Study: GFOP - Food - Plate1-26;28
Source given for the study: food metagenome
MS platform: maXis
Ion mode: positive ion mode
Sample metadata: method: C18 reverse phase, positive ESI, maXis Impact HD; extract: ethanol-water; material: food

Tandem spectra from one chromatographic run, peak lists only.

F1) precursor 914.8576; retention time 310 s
227.1079  76.1
326.1783  49.9
340.1700  47.4
453.2552  57.0
455.2766  35.2
475.2332  100.0
583.3358  98.2
638.3664  35.8
653.3749  79.5
654.3790  35.0

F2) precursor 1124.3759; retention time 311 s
227.1084  47.1
296.2039  24.0
326.1785  48.2
455.2760  26.1
475.2319  100.0
476.2355  33.1
583.3362  96.0
584.3395  31.2
638.3621  36.5
1057.5634  36.0

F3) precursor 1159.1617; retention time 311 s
227.1083  31.4
326.1772  36.4
475.2329  100.0
476.2361  24.8
583.3351  39.7
603.2955  13.6
865.4952  13.5
1032.6259  16.3
1057.5626  51.3
1058.5649  27.8

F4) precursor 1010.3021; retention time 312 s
120.0834  26.3
323.1786  40.7
392.2015  68.6
395.2392  18.0
410.2122  38.2
491.2712  28.4
640.3787  100.0
641.3837  38.1
708.3485  19.4
821.4318  18.8

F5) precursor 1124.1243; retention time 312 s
227.1076  57.0
249.1319  23.9
326.1779  37.5
455.2753  30.2
475.2323  100.0
476.2354  26.2
583.3379  91.9
584.3369  26.4
638.3670  33.1
1057.5581  36.2

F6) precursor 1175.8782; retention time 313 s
203.1067  10.0
216.1023  6.1
231.1009  15.6
244.1336  25.5
245.1389  5.8
296.1688  6.1
303.1403  5.9
341.1901  100.0
342.1925  18.1
488.2637  7.9

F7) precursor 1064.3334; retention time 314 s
197.1333  13.0
201.1286  19.7
226.1211  15.7
244.1350  24.4
245.1259  20.7
323.1764  13.4
341.1887  100.0
342.1899  21.1
392.2047  21.6
640.3817  26.4

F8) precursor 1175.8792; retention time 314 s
203.1082  11.7
231.1031  12.2
244.1353  26.3
245.1363  5.3
318.1423  6.2
341.1894  100.0
342.1934  14.9
446.1960  7.4
488.2588  6.2
533.2237  5.9

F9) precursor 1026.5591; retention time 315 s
136.0781  14.1
173.1319  29.3
201.1286  100.0
227.1079  15.6
300.1982  97.3
301.2000  19.3
340.1693  16.6
453.2585  12.3
463.2664  19.0
475.2338  26.3

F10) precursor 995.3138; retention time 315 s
213.1641  32.0
227.1081  73.2
296.2047  27.8
326.1780  53.1
455.2758  43.3
475.2322  100.0
476.2370  28.1
583.3382  89.7
584.3432  40.1
638.3630  46.7

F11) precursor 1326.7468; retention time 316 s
227.1085  31.3
326.1781  29.0
475.2323  100.0
476.2345  21.2
583.3353  50.4
584.3422  15.0
945.0302  12.8
1032.6327  12.9
1057.5640  31.4
1058.5612  18.1

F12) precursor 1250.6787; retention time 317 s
203.1065  29.5
216.1023  15.8
231.1026  44.2
318.1372  13.2
323.1759  12.2
446.1968  11.9
533.2320  19.2
640.3793  100.0
641.3834  30.2
646.3153  12.1

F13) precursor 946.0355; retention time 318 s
120.0840  26.6
234.1302  21.1
251.1563  82.2
323.1776  23.9
364.2420  100.0
392.2004  53.8
410.2123  27.5
491.2729  30.2
840.4993  27.7
932.1957  20.0

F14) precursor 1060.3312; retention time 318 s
120.0838  28.0
219.1382  45.7
295.1489  22.9
323.1795  58.6
392.1996  100.0
410.2123  50.5
491.2727  57.1
509.2869  22.9
708.3497  21.6
840.4986  42.3

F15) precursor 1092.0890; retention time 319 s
120.0854  5.2
244.1342  27.5
245.1378  4.2
341.1888  100.0
342.1920  20.0
395.2027  7.5
395.2305  6.0
413.2137  8.1
488.2622  5.2
526.2864  6.2

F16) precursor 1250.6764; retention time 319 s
203.1072  36.5
231.1018  46.6
318.1363  14.3
410.2107  16.9
509.2823  16.0
533.2313  15.8
628.3030  14.2
640.3812  100.0
641.3828  42.6
646.3182  14.1

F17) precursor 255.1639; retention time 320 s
71.0503  4.8
81.0719  4.2
101.0614  7.0
109.1032  10.1
127.1146  100.0
128.1169  7.5
129.0540  12.7
155.0747  7.4

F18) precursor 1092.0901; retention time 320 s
120.0826  8.5
244.1346  24.6
296.1639  4.1
341.1902  100.0
342.1915  17.5
395.2008  9.6
413.2117  8.3
488.2623  5.7
508.2896  4.4
526.2852  5.2

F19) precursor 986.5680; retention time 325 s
136.0785  100.0
169.1376  73.0
197.1336  55.2
231.1752  64.4
258.1129  64.4
292.1363  95.8
421.1823  70.5
441.3153  66.2
730.9691  67.8
731.4731  70.4

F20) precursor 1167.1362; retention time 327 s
323.1770  34.4
392.1981  35.4
395.1996  22.8
410.2122  32.8
413.2131  32.8
491.2731  23.4
509.2818  15.6
543.3198  17.9
640.3795  100.0
641.3819  32.3

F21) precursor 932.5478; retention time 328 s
136.0788  91.7
169.1381  59.5
231.1752  98.3
292.1358  49.8
441.3159  62.5
667.8553  60.8
730.9695  64.1
731.4711  60.7
801.4487  60.6
914.5369  100.0

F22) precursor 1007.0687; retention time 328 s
227.1065  65.0
300.1988  39.1
326.1770  49.1
340.1689  39.3
453.2569  27.0
475.2316  100.0
583.3367  89.4
584.3385  35.8
638.3628  30.4
933.5557  27.2

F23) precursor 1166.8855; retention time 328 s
323.1782  44.1
392.2007  44.7
395.1990  30.7
410.2099  37.3
413.2141  36.4
491.2735  38.6
509.2860  28.7
526.2905  21.9
640.3785  100.0
641.3854  43.0

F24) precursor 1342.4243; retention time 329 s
227.1083  26.2
326.1786  25.3
475.2312  100.0
476.2360  25.6
583.3347  58.7
584.3380  17.1
638.3658  19.0
1032.6307  19.5
1057.5591  39.7
1058.5634  23.4

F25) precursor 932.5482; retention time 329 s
136.0785  100.0
169.1372  61.1
197.1321  51.2
231.1754  97.4
292.1343  48.4
441.3163  52.6
667.8563  66.7
668.3594  45.1
801.4481  53.7
914.5342  82.2

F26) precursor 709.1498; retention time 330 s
86.0988  25.2
104.0565  15.2
136.0785  100.0
169.1382  16.8
183.1544  23.1
231.1734  18.1
339.2091  24.3
410.2487  16.5
541.2909  19.3
688.3591  15.1

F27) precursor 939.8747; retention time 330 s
136.0775  18.8
183.1526  26.2
211.1491  20.8
229.1074  17.2
231.1758  36.5
339.2102  21.3
342.1886  32.9
470.2526  19.5
541.2919  20.4
939.8732  100.0

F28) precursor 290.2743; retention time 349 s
88.0783  12.4
106.0858  4.5
118.0879  9.3
122.0818  7.6
242.2511  100.0
243.2562  15.4
272.2630  5.9
273.1938  3.5
288.2965  16.3
290.2737  44.4

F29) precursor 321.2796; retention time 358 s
127.0748  5.9
149.0197  4.3
209.1549  100.0
210.1577  18.7
321.2790  14.6

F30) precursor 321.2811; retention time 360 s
139.0731  5.3
209.1539  100.0
210.1597  12.0
321.2804  12.2
